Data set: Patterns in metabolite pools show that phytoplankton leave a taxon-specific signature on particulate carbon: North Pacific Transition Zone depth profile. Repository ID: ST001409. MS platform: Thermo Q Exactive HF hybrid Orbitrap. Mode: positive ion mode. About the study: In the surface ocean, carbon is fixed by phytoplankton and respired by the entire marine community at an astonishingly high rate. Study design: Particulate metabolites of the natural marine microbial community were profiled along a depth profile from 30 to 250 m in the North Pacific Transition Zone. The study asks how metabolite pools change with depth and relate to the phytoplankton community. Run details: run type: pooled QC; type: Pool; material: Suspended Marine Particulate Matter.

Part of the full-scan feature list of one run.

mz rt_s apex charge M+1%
216.124 401 5.6e4 - -
210.076 401 4.6e4 - -
225.207 402 2.1e5 - -
230.059 402 6.0e4 - -
413.161 402 4.7e4 - -
504.651 402 4.5e4 - -
328.202 402 4.2e4 - -
416.987 403 6.8e4 - -
197.129 403 5.0e4 - -
239.111 403 3.7e4 - -
224.114 404 6.6e4 - -
91.030 404 6.2e4 - -
169.109 404 4.1e4 - -
211.300 404 3.8e4 - -
76.248 406 1.9e5 - -
715.239 406 7.7e4 - -
200.103 406 4.4e4 - -
213.094 407 1.5e5 - -
414.989 407 1.4e5 - -
504.150 407 8.1e4 - -
517.937 408 2.0e5 - -
356.020 408 6.8e4 - -
329.280 408 6.2e4 - -
182.129 408 5.2e4 - -
180.044 408 5.1e4 - -
164.093 408 4.4e4 - -
314.179 408 4.2e4 - -
301.139 408 2.1e5 - -
76.125 408 1.3e5 - -
271.953 408 1.1e5 - -
715.026 408 7.7e4 - -
253.119 408 4.8e4 - -
75.905 409 2.2e5 - -
76.248 409 2.0e5 - -
303.997 409 1.2e5 - -
551.979 409 1.0e5 - -
76.036 409 4.1e4 - -
301.999 410 1.1e5 - -
522.415 410 9.0e4 - -
76.093 410 7.6e4 - -
132.138 410 5.6e4 - -
214.127 410 4.7e4 - -
339.345 410 3.8e4 - -
153.148 411 2.0e5 - -
76.042 411 9.6e4 - -
329.009 411 9.6e4 - -
128.954 411 6.3e4 - -
270.121 411 4.2e4 - -
200.128 411 3.6e4 - -
76.111 412 2.2e5 - -
240.077 412 2.1e5 - -
127.073 412 1.8e5 - -
215.064 412 1.7e5 - -
60.045 412 1.6e5 - -
267.088 412 5.1e4 - -
713.028 413 1.5e5 - -
331.008 413 1.3e5 - -
76.041 413 1.3e5 - -
553.978 413 9.3e4 - -
84.058 413 8.1e4 - -
472.894 413 6.9e4 - -
91.030 413 5.2e4 - -
280.122 413 4.0e4 - -
76.028 414 1.5e5 - -
296.966 414 1.4e5 - -
104.107 414 1.0e5 - -
358.019 414 5.7e4 - -
115.087 414 3.7e4 - -
208.033 415 2.1e5 - -
519.936 415 1.6e5 - -
242.075 415 1.0e5 - -
657.752 415 7.3e4 - -
151.625 415 6.5e4 - -
186.060 415 4.0e4 - -
431.003 416 2.3e5 - -
580.988 416 1.5e5 - -
491.061 416 1.4e5 - -
358.887 416 9.3e4 - -
413.410 416 6.0e4 - -
60.077 416 5.2e4 - -
385.898 416 5.9e4 - -
430.008 416 5.1e4 - -
98.097 416 4.9e4 - -
63.058 416 4.8e4 - -
232.166 416 3.4e4 - -
117.103 417 2.1e5 - -
76.027 417 1.3e5 - -
227.540 417 9.4e4 - -
245.117 417 9.3e4 - -
301.999 417 9.3e4 - -
417.134 417 5.1e4 - -
76.094 417 4.8e4 - -
136.022 417 4.4e4 - -
95.025 418 2.1e5 - -
294.968 418 1.5e5 - -
578.990 418 1.5e5 - -
356.889 418 8.3e4 - -
259.255 418 6.9e4 - -
130.123 418 5.0e4 - -
686.690 418 4.9e4 - -
387.154 418 4.8e4 - -
345.120 419 1.6e5 - -
101.060 419 7.4e4 - -
181.155 419 5.5e4 - -
149.117 419 5.0e4 - -
301.176 419 3.6e4 - -
76.125 420 8.6e4 - -
195.113 420 5.7e4 - -
94.041 421 5.9e4 - -
183.113 421 3.8e4 - -
113.048 422 1.1e5 - -
134.033 423 1.2e5 - -
382.082 423 5.9e4 - -
214.127 423 5.8e4 - -
170.093 423 5.7e4 - -
330.264 423 4.6e4 - -
243.207 423 4.4e4 - -
558.694 423 4.0e4 - -
107.090 424 1.2e5 - -
343.190 424 1.1e5 - -
324.142 424 5.8e4 - -
154.072 424 5.5e4 - -
205.109 424 5.2e4 - -
164.093 424 4.8e4 - -
387.978 424 4.6e4 - -
169.109 424 4.3e4 - -
216.124 424 3.3e4 - -
179.093 424 7.4e4 - -
85.040 424 6.1e4 - -
211.108 424 4.2e4 - -
143.154 424 4.1e4 - -
176.118 424 3.7e4 - -
192.102 424 3.5e4 - -
243.149 425 7.4e4 - -
194.093 425 3.8e4 - -
288.145 425 3.4e4 - -
134.118 426 6.3e4 - -
194.129 426 5.1e4 - -
212.895 426 4.5e4 - -
210.124 426 3.5e4 - -
122.071 427 1.5e5 - -
103.087 427 1.2e5 - -
152.047 427 7.7e4 - -
354.940 427 7.2e4 - -
139.058 427 7.1e4 - -
445.274 427 6.4e4 - -
195.123 427 6.1e4 - -
153.102 427 5.5e4 - -
182.129 427 5.5e4 - -
150.066 427 5.5e4 - -
211.300 427 4.7e4 - -
202.108 427 4.5e4 - -
149.071 427 4.5e4 - -
177.077 427 4.5e4 - -
394.189 427 4.4e4 - -
135.092 427 4.2e4 - -
132.077 427 4.1e4 - -
155.118 427 4.1e4 - -
142.123 427 3.8e4 - -
315.044 427 3.6e4 - -
199.181 427 3.5e4 - -
204.113 427 3.4e4 - -
133.076 427 3.3e4 - -
174.113 428 1.2e5 - -
196.108 428 1.0e5 - -
269.035 428 6.5e4 - -
171.084 428 5.4e4 - -
200.122 428 5.2e4 - -
150.113 428 5.1e4 - -
313.143 428 4.5e4 - -
150.091 428 4.4e4 - -
215.103 428 3.7e4 - -
198.124 429 1.0e5 - -
139.050 429 1.0e5 - -
130.050 429 9.5e4 - -
172.181 429 6.4e4 - -
278.212 429 6.3e4 - -
340.619 429 5.6e4 - -
73.065 429 5.1e4 - -
163.087 429 5.0e4 - -
222.149 429 4.5e4 - -
120.066 429 3.3e4 - -
148.097 430 7.3e4 - -
251.991 430 6.2e4 - -
173.129 430 6.0e4 - -
154.061 430 5.1e4 - -
145.097 430 4.7e4 - -
222.124 430 4.1e4 - -
244.133 430 4.1e4 - -
285.030 430 4.0e4 - -
136.076 430 3.4e4 - -
357.968 430 3.2e4 - -
277.890 431 1.7e5 - -
280.264 431 7.6e4 - -
246.134 431 6.2e4 - -
312.910 431 4.7e4 - -
210.076 431 4.6e4 - -
187.004 432 5.3e4 - -
868.343 432 5.3e4 - -
126.091 432 5.2e4 - -
